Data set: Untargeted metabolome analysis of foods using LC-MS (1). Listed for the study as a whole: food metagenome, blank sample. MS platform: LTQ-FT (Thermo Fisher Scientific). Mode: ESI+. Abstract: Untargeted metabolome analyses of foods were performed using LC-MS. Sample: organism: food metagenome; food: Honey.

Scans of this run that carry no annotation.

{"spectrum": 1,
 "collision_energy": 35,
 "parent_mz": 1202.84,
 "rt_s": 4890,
 "ms2": [[1014.1379, 10], [1057.3267, 6], [1083.8907, 13], [1113.1521, 13], [1147.8811, 12], [1155.3848, 12], [1178.8821, 26], [1180.3267, 16], [1184.2499, 100], [1185.0815, 8]]}

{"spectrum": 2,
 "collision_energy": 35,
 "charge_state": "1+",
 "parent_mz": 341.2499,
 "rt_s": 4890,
 "ms2": [[307.2178, 7], [325.2117, 100]]}

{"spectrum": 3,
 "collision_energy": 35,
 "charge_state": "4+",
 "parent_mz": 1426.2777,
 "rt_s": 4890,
 "ms2": [[1766.5328, 9], [1875.0924, 13], [1893.2836, 10], [1968.6453, 23], [1972.8580, 64], [1973.5856, 21], [1977.6002, 9], [1983.6775, 26], [1988.4437, 27], [1997.8046, 100]]}

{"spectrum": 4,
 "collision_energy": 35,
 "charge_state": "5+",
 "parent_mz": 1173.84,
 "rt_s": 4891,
 "ms2": [[1279.4050, 26], [1902.5402, 42], [1917.1093, 34], [1936.3728, 100], [1951.8435, 48], [1955.4807, 63], [1970.7531, 52], [1979.0090, 46], [1987.0812, 36], [1998.8483, 35]]}

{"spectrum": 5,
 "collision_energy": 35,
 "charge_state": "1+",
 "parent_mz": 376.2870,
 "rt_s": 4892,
 "ms2": [[196.2375, 18], [248.0237, 8], [266.2829, 11], [299.1993, 13], [327.1896, 17], [329.8232, 8], [341.0980, 87], [345.1616, 15], [358.3315, 18], [359.2536, 100]]}

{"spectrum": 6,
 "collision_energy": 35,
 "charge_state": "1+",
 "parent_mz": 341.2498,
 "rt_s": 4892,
 "ms2": [[307.1703, 8], [325.2583, 100]]}

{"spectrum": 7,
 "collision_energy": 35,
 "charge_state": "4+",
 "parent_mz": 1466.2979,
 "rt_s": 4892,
 "ms2": [[1819.4257, 13], [1882.1754, 11], [1884.9489, 12], [1895.8840, 25], [1941.9622, 19], [1945.9222, 24], [1960.1091, 41], [1973.5984, 13], [1978.5555, 100], [1993.5133, 19]]}

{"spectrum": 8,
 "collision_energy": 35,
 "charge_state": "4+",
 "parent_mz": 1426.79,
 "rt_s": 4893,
 "ms2": [[1888.9449, 9], [1944.7277, 25], [1961.5873, 66], [1966.6991, 12], [1968.3409, 18], [1974.2184, 12], [1980.4373, 27], [1981.4122, 25], [1993.1575, 11], [1996.3455, 100]]}

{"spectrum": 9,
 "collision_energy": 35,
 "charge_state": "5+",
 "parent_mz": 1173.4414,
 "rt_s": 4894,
 "ms2": [[1155.5581, 15], [1406.9196, 5], [1924.2015, 33], [1954.6110, 5], [1966.4973, 100], [1975.6801, 13], [1977.4423, 7], [1984.6644, 8], [1992.0160, 63], [1994.9021, 7]]}

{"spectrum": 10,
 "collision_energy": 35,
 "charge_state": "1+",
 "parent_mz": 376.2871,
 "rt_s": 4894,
 "ms2": [[211.1158, 20], [245.1980, 34], [274.9385, 21], [309.1468, 35], [335.1559, 22], [341.2609, 70], [346.0045, 21], [354.3544, 20], [358.1443, 100], [359.1868, 90]]}

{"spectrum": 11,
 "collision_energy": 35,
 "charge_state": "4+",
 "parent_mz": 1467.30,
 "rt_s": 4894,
 "ms2": [[1857.2054, 13], [1890.8199, 23], [1904.5897, 15], [1934.1644, 22], [1968.1326, 23], [1979.9181, 35], [1985.4973, 46], [1989.1731, 20], [1994.7125, 100], [1995.8273, 18]]}

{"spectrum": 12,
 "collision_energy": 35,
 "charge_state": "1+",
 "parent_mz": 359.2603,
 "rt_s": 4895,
 "ms2": [[187.1286, 15], [245.1438, 14], [251.2766, 100], [265.3027, 46], [269.2217, 9], [299.2946, 10], [314.6859, 27], [323.1368, 13], [325.2557, 8], [342.3693, 19]]}
